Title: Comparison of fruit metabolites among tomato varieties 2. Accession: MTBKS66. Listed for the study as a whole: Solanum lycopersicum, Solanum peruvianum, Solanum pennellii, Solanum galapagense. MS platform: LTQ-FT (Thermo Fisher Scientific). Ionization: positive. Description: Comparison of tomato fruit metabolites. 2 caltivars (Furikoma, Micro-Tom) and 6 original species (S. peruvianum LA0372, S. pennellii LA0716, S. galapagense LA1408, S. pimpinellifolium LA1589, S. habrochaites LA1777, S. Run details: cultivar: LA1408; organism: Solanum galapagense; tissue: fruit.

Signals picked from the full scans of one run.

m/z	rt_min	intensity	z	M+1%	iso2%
814.466	19.09	6.8e5	1	48	8
235.181	19.09	3.1e5	-	-	-
716.836	19.15	1.4e6	2	69	-
976.517	19.15	1.2e6	1	51	-
1433.683	19.15	8.0e5	-	-	-
933.273	19.15	1.2e5	-	-	-
304.249	19.22	1.6e5	-	-	-
1268.607	19.28	1.7e6	1	93	-
812.449	19.28	1.7e6	1	44	-
634.803	19.28	1.5e6	2	61	-
1270.116	19.28	3.3e5	-	-	-
609.286	19.28	2.9e5	1	32	-
847.075	19.28	1.5e5	-	-	-
650.395	19.28	1.4e5	-	-	-
1278.625	19.32	6.6e5	2	138	-
378.037	19.32	2.9e5	-	-	-
644.815	19.35	2.1e6	2	58	-
1288.637	19.35	1.8e6	1	79	-
832.477	19.35	1.4e6	1	41	10
853.418	19.35	6.4e5	3	104	-
235.181	19.38	3.5e5	-	-	-
554.784	19.41	3.0e5	2	49	-
636.298	19.41	2.2e5	-	-	-
652.410	19.44	2.7e5	-	-	-
814.491	19.44	1.0e5	-	-	-
1270.623	19.47	1.8e7	1	96	23
814.467	19.47	2.6e6	1	43	11
1273.642	19.47	8.4e5	1	25	-
1271.669	19.47	7.0e5	-	-	-
1270.847	19.47	4.6e5	2	101	-
1271.447	19.47	4.3e5	-	-	-
1271.852	19.47	2.7e5	-	-	-
1272.028	19.47	1.7e5	-	-	-
539.618	19.47	1.6e5	-	-	-
539.605	19.47	1.6e5	-	-	-
359.750	19.47	1.5e5	-	-	-
1271.130	19.50	8.9e6	2	196	-
636.314	19.50	1.6e6	2	48	-
847.418	19.50	1.3e6	3	144	-
1271.304	19.50	1.2e6	1	15	-
1270.517	19.50	9.5e5	-	-	-
1270.886	19.50	7.0e5	2	126	-
848.070	19.50	3.6e5	-	-	-
457.158	19.50	3.3e5	-	-	-
635.796	19.50	3.3e5	1	36	-
1495.789	19.50	1.5e5	-	-	-
269.811	19.50	1.3e5	-	-	-
359.743	19.50	1.1e5	-	-	-
815.455	19.52	2.4e5	-	-	-
1271.189	19.52	1.5e5	2	174	-
569.791	19.52	1.4e5	-	-	-
359.748	19.52	1.4e5	-	-	-
235.181	19.55	2.9e5	-	-	-
1273.134	19.55	2.3e5	-	-	-
832.363	19.55	1.9e5	-	-	-
142.098	19.55	1.1e5	-	-	-
782.898	19.58	2.0e5	-	-	-
814.441	19.58	1.8e5	-	-	-
653.413	19.58	1.4e5	-	-	-
644.324	19.61	1.6e5	2	49	-
339.108	19.68	1.2e5	-	-	-
534.786	19.77	3.0e6	2	63	-
612.414	19.77	2.0e6	1	36	6
1068.574	19.77	1.3e6	1	61	-
594.405	19.77	7.0e5	1	21	-
534.778	19.77	5.0e5	2	35	-
235.182	19.77	2.5e5	-	-	-
378.038	19.77	2.0e5	-	-	-
619.214	19.77	1.4e5	-	-	-
727.215	19.81	1.1e6	1	26	-
543.299	19.81	1.1e6	2	55	-
453.758	19.81	2.8e5	-	-	-
612.401	19.81	1.4e5	1	27	-
473.204	19.85	1.8e5	-	-	-
525.780	19.88	3.2e5	2	47	-
554.782	19.91	8.9e5	2	58	-
652.409	19.91	6.4e5	1	36	-
1108.565	19.91	4.8e5	1	58	18
1050.558	19.91	1.5e5	1	53	-
554.772	19.91	1.2e5	2	52	-
563.296	19.91	1.0e5	-	-	-
599.198	19.95	2.7e6	1	27	5
599.187	19.95	3.4e5	1	21	-
376.039	19.98	3.5e5	-	-	-
533.777	20.01	5.7e5	2	41	-
610.399	20.01	3.3e5	1	41	-
611.172	20.09	4.7e5	1	18	82
611.161	20.12	8.9e6	1	23	4
611.150	20.12	1.3e6	1	29	5
1050.561	20.12	8.3e5	1	52	18
525.780	20.12	6.3e5	2	58	-
1221.337	20.12	3.7e5	1	55	22
830.864	20.12	1.3e5	2	95	-
594.405	20.15	2.9e5	1	31	-
594.399	20.15	1.3e5	1	33	-
235.181	20.17	2.9e5	-	-	-
1034.558	20.23	2.2e5	1	59	15
435.130	20.23	1.4e5	1	22	-
235.181	20.26	3.3e5	1	16	-
810.420	20.28	1.7e5	2	86	-
1030.527	20.37	1.2e5	1	56	-
235.181	20.43	3.4e5	-	-	-
1048.537	20.49	1.3e5	-	-	-
517.782	20.55	1.3e6	2	53	-
578.408	20.55	1.3e6	1	39	-
1052.573	20.55	8.1e5	1	55	-
526.296	20.55	3.2e5	2	49	-
1053.080	20.55	1.6e5	-	-	-
561.773	20.59	2.5e5	-	-	-
666.390	20.59	1.6e5	-	-	-
1122.546	20.59	1.3e5	1	38	-
1032.547	20.62	1.1e6	1	53	-
576.392	20.62	3.0e5	-	-	-
516.774	20.62	2.6e5	-	-	-
554.783	20.65	5.8e5	-	-	-
652.410	20.65	4.8e5	1	34	-
1108.568	20.65	4.0e5	1	65	-
457.158	20.68	3.5e5	1	13	-
555.790	20.71	3.0e6	2	49	-
636.414	20.71	1.4e6	1	32	4
1110.582	20.71	1.2e6	1	63	15
564.305	20.71	6.6e5	2	58	-
654.426	20.71	6.0e5	1	34	-
555.781	20.71	4.7e5	2	47	-
609.286	20.71	2.3e5	-	-	-
474.765	20.71	1.5e5	-	-	-
546.786	20.71	1.3e5	2	50	-
474.361	20.71	1.3e5	-	-	-
619.212	20.71	1.1e5	-	-	-
497.114	20.85	5.8e5	1	14	-
515.125	20.85	5.1e5	1	17	-
745.169	20.85	4.9e5	1	25	-
235.181	20.85	3.2e5	1	13	-
718.279	20.85	2.0e5	1	28	-
763.180	20.85	1.9e5	-	-	-
368.156	20.85	1.7e5	1	15	-
351.129	20.85	1.4e5	-	-	-
599.184	20.85	1.1e5	-	-	-
381.176	20.88	3.3e5	-	-	-
378.036	20.91	3.9e5	-	-	-
1357.636	20.95	2.4e5	1	65	-
235.181	21.01	3.9e5	1	16	-
1375.650	21.01	2.6e5	1	76	26
679.319	21.01	2.4e5	-	-	-
1044.541	21.01	1.7e5	-	-	-
901.482	21.01	1.7e5	1	44	-
739.428	21.01	1.4e5	1	32	-
595.386	21.01	1.2e5	1	35	-
841.353	21.05	4.3e5	1	39	11
595.167	21.08	9.3e5	1	30	-
1359.651	21.12	4.6e5	1	75	23
903.499	21.12	1.5e5	1	43	9
857.273	21.15	1.8e5	1	37	-
511.312	21.18	2.1e5	1	22	-
554.782	21.18	1.2e5	-	-	-
1049.542	21.18	1.1e5	1	33	-
1046.557	21.25	7.1e5	1	53	-
523.781	21.25	3.0e5	2	52	-
590.407	21.25	2.8e5	1	29	-
235.181	21.31	3.3e5	1	17	-
949.265	21.31	1.1e5	1	52	-
810.418	21.34	1.8e5	-	-	-
1044.540	21.34	1.7e5	1	53	-
380.033	21.34	1.1e5	-	-	-
427.197	21.37	1.1e5	-	-	-
235.181	21.40	3.5e5	-	-	-
951.481	21.43	7.8e5	1	46	13
673.293	21.57	1.8e6	1	30	-
319.139	21.57	3.5e5	-	-	-
1009.441	21.57	2.4e5	-	-	-
690.320	21.57	2.3e5	-	-	-
354.177	21.57	2.1e5	-	-	-
585.205	21.57	1.4e5	-	-	-
695.294	21.63	4.6e5	1	35	-
235.181	21.63	3.6e5	-	-	-
841.353	21.67	1.5e5	1	38	-
757.439	21.67	1.1e5	-	-	-
380.033	21.74	1.2e5	-	-	-
610.286	21.86	1.3e5	-	-	-
235.181	21.89	3.2e5	-	-	-
1032.542	21.89	1.3e5	-	-	-
935.488	22.02	2.6e5	1	42	-
1092.563	22.05	4.1e5	1	54	15
546.784	22.05	3.2e5	2	47	-
636.412	22.05	2.9e5	1	34	-
300.123	22.07	8.6e5	1	16	-
1213.599	22.21	3.1e5	1	61	-
1206.100	22.21	2.4e5	-	-	-
1198.106	22.21	1.5e5	1	25	-
1034.562	22.24	1.0e6	1	57	16
1197.599	22.24	7.3e5	1	67	17
517.782	22.24	6.3e5	2	56	-
578.408	22.24	5.8e5	1	40	-
741.447	22.24	4.0e5	1	35	9
376.040	22.24	3.1e5	-	-	-
599.301	22.24	2.6e5	2	64	-
609.288	22.24	2.3e5	-	-	-
457.157	22.24	1.9e5	1	12	-
526.296	22.24	1.4e5	-	-	-
1092.564	22.30	1.8e5	1	57	-
